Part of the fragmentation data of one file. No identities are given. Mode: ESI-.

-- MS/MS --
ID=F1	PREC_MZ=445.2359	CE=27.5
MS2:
78.9577;19
110.9841;13
167.0106;14
185.0212;4
277.2172;100
278.2204;10
445.2362;14

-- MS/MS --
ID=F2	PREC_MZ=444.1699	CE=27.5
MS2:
59.0125;11
74.0234;6
93.0334;5
96.9588;88
119.0491;16
163.0392;10
180.0658;66
200.1650;4
209.1176;14
258.1708;4
320.2231;11
364.2127;50
365.2165;6
444.1688;100

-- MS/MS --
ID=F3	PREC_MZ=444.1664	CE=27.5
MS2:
59.0119;35
71.0125;12
73.0281;10
85.0283;3
89.0232;6
101.0232;9
113.0234;4
119.0491;42
145.0285;5
162.0554;8
282.1134;100
283.1169;10

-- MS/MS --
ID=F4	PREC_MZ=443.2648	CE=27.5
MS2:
59.0125;100
387.2914;3

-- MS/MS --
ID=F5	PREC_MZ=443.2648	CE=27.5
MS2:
59.0125;100
197.1179;3
309.2070;8

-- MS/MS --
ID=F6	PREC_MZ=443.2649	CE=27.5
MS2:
59.0125;100
91.0389;3
96.9588;6
197.1175;6
291.1961;5
309.2067;11

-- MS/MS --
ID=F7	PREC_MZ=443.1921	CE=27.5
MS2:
55.0176;2
59.0125;33
71.0125;24
72.9919;2
73.0282;4
83.0126;3
85.0282;8
89.0231;18
95.0124;2
99.0076;2
101.0232;19
113.0232;11
119.0339;7
443.1918;100

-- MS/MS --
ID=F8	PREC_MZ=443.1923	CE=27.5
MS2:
57.0332;4
59.0125;49
71.0125;18
73.0282;13
83.0126;4
85.0282;10
101.0232;11
113.0232;12
177.1281;4
195.1386;5
221.1179;7
383.1704;12
401.1815;10
443.1918;100

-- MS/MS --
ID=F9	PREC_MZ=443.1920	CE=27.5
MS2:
59.0125;33
71.0126;12
73.0282;10
83.0125;3
85.0282;5
89.0231;3
101.0232;10
113.0233;4
161.0447;3
177.1275;2
195.1387;2
221.1177;4
401.1815;5
443.1919;100

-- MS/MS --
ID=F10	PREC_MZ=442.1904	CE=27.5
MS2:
79.9561;3
96.9589;100
147.0442;22
164.0708;60
165.0744;3
196.1704;3
212.1647;3
214.1807;10
362.2335;51
363.2369;6
442.1901;91

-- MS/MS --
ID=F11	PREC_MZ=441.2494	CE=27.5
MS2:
59.0125;100
217.0026;7
289.1810;4
307.1920;4

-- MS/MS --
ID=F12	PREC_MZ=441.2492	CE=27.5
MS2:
59.0125;100

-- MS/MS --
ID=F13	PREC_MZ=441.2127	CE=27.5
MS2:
59.0125;13
67.0176;5
71.0125;7
93.0334;30
96.9589;4
111.0441;6
137.0233;5
155.0342;5
173.0447;100
174.0481;5
179.0338;4
191.0558;5
267.1604;12
441.2156;14

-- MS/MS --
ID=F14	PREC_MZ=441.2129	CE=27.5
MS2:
59.0125;4
67.0176;4
93.0334;24
111.0440;4
137.0234;5
155.0340;5
173.0447;100
174.0482;3
267.1601;14
441.2128;10

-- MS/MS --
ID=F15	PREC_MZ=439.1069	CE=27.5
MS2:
59.0125;4
79.9560;55
95.9511;16
96.9589;100
110.9746;6
137.0234;4
439.1063;83

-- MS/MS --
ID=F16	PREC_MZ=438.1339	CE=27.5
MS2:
59.0125;9
96.9589;9
120.0114;100
134.0601;12
136.0396;25
136.0757;54
189.0187;14
191.0555;10
230.1181;16
255.1137;81
273.1243;54
298.1560;26
299.1035;13
342.1458;26

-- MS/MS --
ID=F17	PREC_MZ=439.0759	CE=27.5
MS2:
78.9577;3
96.9589;100

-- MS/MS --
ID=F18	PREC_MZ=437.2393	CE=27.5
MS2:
59.0125;100

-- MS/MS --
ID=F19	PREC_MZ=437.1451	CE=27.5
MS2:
134.0364;3
135.0441;100
136.0474;4
179.0341;97
180.0376;5
341.0876;5
437.1448;9

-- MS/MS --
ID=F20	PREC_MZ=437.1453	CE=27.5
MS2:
134.0363;4
135.0442;100
136.0476;5
179.0342;88
180.0377;5

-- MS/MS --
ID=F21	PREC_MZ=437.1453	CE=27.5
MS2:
59.0125;5
135.0442;90
136.0474;4
179.0342;100
180.0376;4
437.1451;9

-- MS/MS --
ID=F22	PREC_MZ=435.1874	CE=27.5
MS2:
59.0125;77
71.0125;9
85.0283;6
101.0233;8
139.1118;25
181.1228;12
183.1019;32
199.1334;8
225.1128;13
243.1235;100
244.1270;8
285.1343;39
345.1552;51
435.1830;7

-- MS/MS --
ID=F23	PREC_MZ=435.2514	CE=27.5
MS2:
78.9577;27
122.9840;4
152.9948;33
179.0107;6
255.2326;100
256.2357;8
435.2509;27

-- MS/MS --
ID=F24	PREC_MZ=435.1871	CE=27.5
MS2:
59.0125;26
71.0125;10
73.0281;6
85.0283;5
89.0232;5
101.0232;8
113.0234;4
137.0961;12
155.1068;100
156.1099;4
181.0857;5
199.0968;29
317.1607;6
435.1858;94

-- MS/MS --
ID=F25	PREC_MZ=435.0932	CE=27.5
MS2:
59.0125;17
71.0124;6
93.0334;8
108.0205;26
109.0284;75
137.0234;14
152.0106;33
153.0184;100
165.0184;9
191.0553;9
195.0656;7
225.0765;5
281.0666;6
435.0930;51

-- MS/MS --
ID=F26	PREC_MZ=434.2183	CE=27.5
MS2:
58.0285;18
59.0125;29
70.0285;5
72.0077;7
91.0540;4
147.0441;35
164.0707;100
165.0742;5
206.0816;39
225.1485;4
227.1283;5
374.1966;7
416.2068;8
434.2179;99

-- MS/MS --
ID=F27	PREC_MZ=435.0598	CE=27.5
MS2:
59.0125;11
96.9589;100
191.0554;12

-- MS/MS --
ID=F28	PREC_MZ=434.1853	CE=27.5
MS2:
59.0125;36
72.0078;9
74.0235;15
86.0235;10
98.0599;26
108.0205;16
109.0283;60
142.0499;13
152.0106;13
153.0184;69
164.0378;45
206.0487;25
227.1285;9
434.1852;100

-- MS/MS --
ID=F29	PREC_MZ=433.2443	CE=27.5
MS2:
59.0125;20
71.0125;12
85.0283;5
89.0232;5
101.0232;7
113.0234;4
155.1070;4
180.0658;9
181.0691;5
183.1748;3
227.1648;53
228.1683;3
253.1804;3
433.2461;100

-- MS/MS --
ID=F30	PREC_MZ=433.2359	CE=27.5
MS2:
78.9577;52
96.9684;7
152.9949;100
171.0056;4
433.2357;6

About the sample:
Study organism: Vachellia farnesiana
MS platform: Q Exactive
Dataset: Reference metabolome of Vachellia farnesiana, several tissues, redundant spectra removed
